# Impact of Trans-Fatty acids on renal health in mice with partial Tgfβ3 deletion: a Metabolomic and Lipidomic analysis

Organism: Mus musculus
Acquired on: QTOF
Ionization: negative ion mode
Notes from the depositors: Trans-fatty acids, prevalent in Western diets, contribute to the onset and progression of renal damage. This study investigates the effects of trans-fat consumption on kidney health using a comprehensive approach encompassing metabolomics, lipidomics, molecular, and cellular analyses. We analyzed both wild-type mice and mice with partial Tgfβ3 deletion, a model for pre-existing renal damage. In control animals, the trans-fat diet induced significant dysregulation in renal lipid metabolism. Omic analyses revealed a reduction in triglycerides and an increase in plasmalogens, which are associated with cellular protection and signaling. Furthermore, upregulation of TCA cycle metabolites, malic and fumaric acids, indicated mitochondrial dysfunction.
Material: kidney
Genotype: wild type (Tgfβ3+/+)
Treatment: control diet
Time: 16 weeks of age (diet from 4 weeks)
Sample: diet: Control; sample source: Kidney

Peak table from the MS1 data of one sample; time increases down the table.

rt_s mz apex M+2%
2016 441.941 2.1e3 -
2016 292.902 1.9e3 -
2016 337.206 1.9e3 -
2016 198.892 1.7e3 -
2016 750.959 1.3e3 -
2016 303.930 1.3e3 -
2016 218.985 1.3e3 -
2016 358.024 1.3e3 -
2016 381.233 1.1e3 -
2016 257.938 1.1e3 -
2016 888.937 1.1e3 -
2016 326.957 1.0e3 -
2017 256.935 3.7e3 -
2017 255.942 3.0e3 -
2017 227.913 2.3e3 -
2017 226.922 2.1e3 -
2017 248.963 1.9e3 -
2017 377.949 1.9e3 -
2017 117.935 1.7e3 -
2017 700.962 1.7e3 -
2017 371.958 1.4e3 -
2017 228.919 1.1e3 -
2017 210.892 1.0e3 -
2018 426.968 3.4e3 -
2018 447.974 2.8e3 52
2018 134.914 1.3e3 -
2018 838.940 1.3e3 -
2018 400.973 1.3e3 -
2018 271.920 1.1e3 -
2019 321.211 1.1e3 -
2019 323.130 1.1e3 -
2020 366.906 2.4e3 -
2020 788.943 1.7e3 -
2020 162.933 1.6e3 -
2020 191.931 1.2e3 -
2020 354.205 1.1e3 -
2020 252.940 1.0e3 -
2020 283.007 1.0e3 -
2020 335.862 1.0e3 -
2021 114.949 2.7e3 -
2021 269.131 1.9e3 -
2021 324.894 1.3e3 -
2021 420.791 1.0e3 -
2022 118.943 2.2e3 -
2022 195.026 1.2e3 -
2022 178.955 1.2e3 -
2022 56.944 1.0e3 -
2023 224.908 2.0e3 -
2023 162.951 1.3e3 -
2023 258.987 1.3e3 -
2024 123.005 3.7e3 -
2024 638.953 2.0e3 -
2024 181.977 1.8e3 -
2024 186.879 1.0e3 -
2025 688.950 2.3e3 -
2025 194.898 1.3e3 -
2025 451.806 1.2e3 -
2025 282.971 1.0e3 -
2025 570.717 9.8e2 -
2026 588.956 1.6e3 -
2026 388.970 1.5e3 -
2026 438.966 1.5e3 -
2026 597.738 1.1e3 -
2027 336.863 3.5e3 -
2027 105.014 2.8e3 -
2027 738.946 2.0e3 -
2027 181.991 1.7e3 -
2027 538.959 1.5e3 -
2027 61.024 9.8e2 -
2028 307.969 1.3e3 -
2028 488.962 1.2e3 -
2028 172.881 1.1e3 -
2028 252.904 1.1e3 -
2028 260.864 1.1e3 -
2029 498.788 1.6e3 -
2029 182.980 1.3e3 -
2029 132.941 1.3e3 -
2029 253.999 1.3e3 -
2029 222.971 1.0e3 -
2030 253.922 2.3e3 -
2030 455.800 1.9e3 -
2030 221.025 1.8e3 -
2030 309.922 1.2e3 -
2030 242.985 1.1e3 -
2030 484.811 9.9e2 -
2031 615.714 1.5e3 -
2031 395.781 1.2e3 -
2032 227.999 1.8e3 -
2032 179.911 1.2e3 -
2032 146.884 1.2e3 -
2032 126.980 9.9e2 -
2033 208.915 1.6e3 -
2033 74.954 1.5e3 -
2033 278.853 1.4e3 -
2033 148.964 1.4e3 -
2033 192.956 1.2e3 -
2034 350.860 2.1e3 -
2034 469.783 2.1e3 -
2034 323.902 1.4e3 -
2034 424.784 1.3e3 -
2034 209.006 1.3e3 -
2034 660.710 1.2e3 -
2034 234.914 1.0e3 -
2035 310.966 3.5e3 -
2035 137.987 1.4e3 -
2035 541.712 1.3e3 -
2035 267.970 9.9e2 -
2037 155.989 2.2e3 -
2037 239.905 2.1e3 -
2039 311.964 1.7e3 -
2039 237.946 9.9e2 -
2041 233.949 1.3e3 -
2041 66.995 1.2e3 -
2043 145.898 9.8e2 -
2044 128.975 2.4e3 -
2044 426.891 1.8e3 -
2046 151.890 1.4e3 -
2049 327.972 1.5e3 -
2049 102.934 1.3e3 -
2050 297.904 1.7e3 -
2050 237.978 1.4e3 -
2053 242.947 1.2e3 -
2054 431.005 1.9e3 -
2055 544.967 1.1e3 -
2056 207.921 1.1e3 -
2056 282.971 1.0e3 -
2058 292.984 1.8e3 -
2059 208.915 1.3e3 -
2060 371.005 1.1e3 -
2062 200.998 2.6e3 -
2062 310.986 1.6e3 -
2063 207.991 1.1e3 -
2064 221.969 2.0e3 -
2064 432.004 1.2e3 -
2067 295.994 2.6e3 -
2070 255.946 1.0e3 -
2070 264.902 1.0e3 -
2071 332.175 1.0e3 -
2072 207.922 9.8e2 -
2073 594.963 1.6e3 -
2073 323.905 1.1e3 -
2073 222.973 1.0e3 -
2074 266.969 1.2e3 -
2074 356.989 1.2e3 -
2075 310.986 1.6e3 -
2076 248.081 3.5e3 -
2077 241.072 1.5e3 -
2078 235.926 3.4e3 -
2078 292.986 1.3e3 -
2080 248.583 1.5e3 -
2080 255.945 1.2e3 -
2081 580.964 3.1e3 -
2082 184.003 1.7e3 -
2082 152.994 1.6e3 -
2084 218.884 1.7e3 -
2084 500.912 1.0e3 -
2086 644.960 2.0e3 -
2087 336.863 1.6e3 -
2087 255.943 1.5e3 -
2088 222.970 1.0e3 -
2089 182.916 1.1e3 -
2091 158.940 1.0e3 -
2093 241.069 1.1e3 -
2094 207.980 1.0e3 -
2095 482.816 9.9e2 -
2096 142.897 1.0e3 -
2099 439.913 1.0e3 -
2100 297.903 1.4e3 -
2100 323.904 9.9e2 -
2101 336.990 1.2e3 -
2103 444.015 1.1e3 -
2103 292.986 1.0e3 -
2104 630.960 2.5e3 -
2105 154.991 3.2e3 -
2105 235.926 2.5e3 -
2106 694.956 2.2e3 -
2108 145.946 2.3e3 -
2115 456.009 1.0e3 -
2115 255.946 9.9e2 -
2116 221.968 1.6e3 -
2122 248.963 1.0e3 -
2123 154.990 3.3e3 -
2126 218.886 1.4e3 -
2127 145.946 2.2e3 -
2129 292.980 1.2e3 -
2129 300.937 1.1e3 -
2130 236.968 1.3e3 -
2131 152.994 1.3e3 -
2133 744.953 2.0e3 -
2133 310.985 1.3e3 -
2135 297.907 1.1e3 -
2135 345.957 1.0e3 -
2136 285.928 1.3e3 -
2137 235.925 2.5e3 -
2137 336.859 1.2e3 -
2138 444.020 1.1e3 -
2139 236.968 1.3e3 -
2145 154.991 3.3e3 -
2145 504.026 1.2e3 -
2145 209.006 1.1e3 -
2149 310.965 2.2e3 -
2149 680.957 2.0e3 -
2149 221.970 1.6e3 -
2150 310.985 1.2e3 -
2150 196.970 9.9e2 -
2158 255.943 1.3e3 -
2159 151.891 1.2e3 -
2159 248.963 1.1e3 -
2162 102.934 1.2e3 -
2163 371.955 1.1e3 -
2173 154.991 3.1e3 -
2174 152.994 1.6e3 -
2174 102.934 1.1e3 -
2175 327.970 1.1e3 -
2175 304.031 1.0e3 -
2177 236.968 9.8e2 -
2179 794.949 2.3e3 -
2182 221.970 1.5e3 -
2183 310.985 1.4e3 -
2183 207.976 1.0e3 -
2185 248.963 1.3e3 -
2186 236.953 1.4e3 -
2192 151.890 1.3e3 -
2192 369.012 1.0e3 -
2193 126.980 1.0e3 -
2194 208.916 1.0e3 -
2197 310.985 1.3e3 -
2200 221.975 1.4e3 -
2201 154.991 2.6e3 -
2201 292.981 1.1e3 -
2202 235.926 2.4e3 -
2205 253.920 2.2e3 -
2212 154.991 2.5e3 -
2218 152.994 1.3e3 -
2224 154.991 2.5e3 -
2225 164.929 1.4e3 -
2229 313.942 1.0e3 -
2230 196.970 1.1e3 -
2230 297.902 1.0e3 -
2231 327.185 1.1e3 -
2234 236.968 1.2e3 -
2234 161.895 1.0e3 -
2235 236.951 1.5e3 -
2239 248.962 1.1e3 -
2240 236.949 1.3e3 -
2246 235.925 2.2e3 -
2249 140.960 1.0e3 -
2252 151.892 1.1e3 -
2253 236.968 1.1e3 -
2253 310.985 1.1e3 -
2258 164.929 1.4e3 -
2258 336.863 1.3e3 -
2264 230.986 1.2e3 -
2264 292.980 1.1e3 -
2265 151.889 9.9e2 -
2267 420.846 1.2e3 -
2271 221.969 1.3e3 -
2271 255.944 1.1e3 -
2272 256.934 1.4e3 -
2272 310.986 9.9e2 -
2273 154.991 2.1e3 -
2279 420.841 1.0e3 -
2280 235.925 2.0e3 -
2285 297.901 1.1e3 -
2289 257.006 1.1e3 -
2290 102.934 1.2e3 -
2291 297.903 1.0e3 -
2296 235.925 2.0e3 -
2299 255.944 1.1e3 -
2300 152.994 1.3e3 -
2303 330.978 1.1e3 -
2305 235.925 1.9e3 -
2311 221.972 1.2e3 -
2315 172.866 1.0e3 -
2316 248.962 9.8e2 -
2320 256.934 1.5e3 -
2321 154.990 2.1e3 -
2324 181.992 1.1e3 -
2326 256.953 2.0e3 -
2329 102.934 1.3e3 -
2330 311.961 1.1e3 -
2331 221.974 1.1e3 -
2335 256.955 1.8e3 -
2341 236.951 1.3e3 -
2343 152.995 1.2e3 -
2351 310.986 1.0e3 -
2355 221.973 1.2e3 -
2360 235.926 2.2e3 -
2361 311.962 1.1e3 -
2366 176.951 1.2e3 -
2384 151.890 1.2e3 -
2384 248.962 1.2e3 -
2388 236.949 1.2e3 -
2389 256.953 2.0e3 -
2393 93.035 2.7e3 -
